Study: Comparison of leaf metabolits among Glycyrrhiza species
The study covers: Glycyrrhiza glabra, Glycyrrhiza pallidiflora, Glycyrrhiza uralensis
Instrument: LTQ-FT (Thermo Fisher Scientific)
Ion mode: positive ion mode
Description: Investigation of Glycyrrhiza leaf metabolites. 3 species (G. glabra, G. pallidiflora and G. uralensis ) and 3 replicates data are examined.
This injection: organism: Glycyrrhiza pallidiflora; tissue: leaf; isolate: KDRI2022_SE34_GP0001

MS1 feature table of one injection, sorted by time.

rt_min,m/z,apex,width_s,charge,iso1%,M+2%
35.03,609.348,5.5e4,12,-,-,-
35.06,1031.497,6.6e4,9,1,60,-
35.06,463.124,5.4e4,11,-,-,-
35.06,220.121,5.4e4,7,-,-,-
35.06,900.482,5.0e4,7,-,-,-
35.06,423.210,4.0e4,7,-,-,-
35.06,539.591,2.2e4,11,-,-,-
35.06,222.598,2.1e4,8,-,-,-
35.06,846.395,1.9e4,9,-,-,-
35.09,445.212,6.4e4,9,-,-,-
35.09,580.333,5.6e4,14,-,-,-
35.09,916.476,5.1e4,8,-,-,-
35.09,295.103,4.6e4,9,-,-,-
35.09,1007.274,3.5e4,11,1,62,-
35.13,1029.323,2.3e4,9,-,-,-
35.16,465.103,7.4e4,12,-,-,-
35.16,1237.623,5.8e4,9,1,55,-
35.16,1133.540,3.6e4,7,-,-,-
35.16,479.118,3.5e4,16,-,-,-
35.18,419.098,9.0e4,5,-,-,-
35.18,583.180,7.5e4,7,-,-,-
35.18,605.185,6.5e4,7,-,-,-
35.18,587.101,6.0e4,7,-,-,-
35.18,565.097,5.7e4,7,-,-,-
35.18,607.333,5.1e4,9,-,-,-
35.18,429.115,3.2e4,5,-,-,-
35.18,627.244,3.1e4,11,-,-,-
35.18,523.348,2.7e4,11,-,-,-
35.18,271.188,2.4e4,16,-,-,-
35.18,469.354,2.2e4,34,-,-,-
35.18,589.323,2.2e4,9,-,-,-
35.21,455.226,5.6e4,7,-,-,-
35.21,829.290,3.2e4,11,-,-,-
35.24,429.116,6.3e4,5,-,-,-
35.24,815.277,4.3e4,15,1,65,-
35.24,424.160,3.4e4,8,-,-,-
35.27,587.304,5.6e4,8,-,-,-
35.27,556.239,4.6e4,8,-,-,-
35.27,582.349,3.4e4,8,-,-,-
35.27,850.314,3.0e4,21,-,-,-
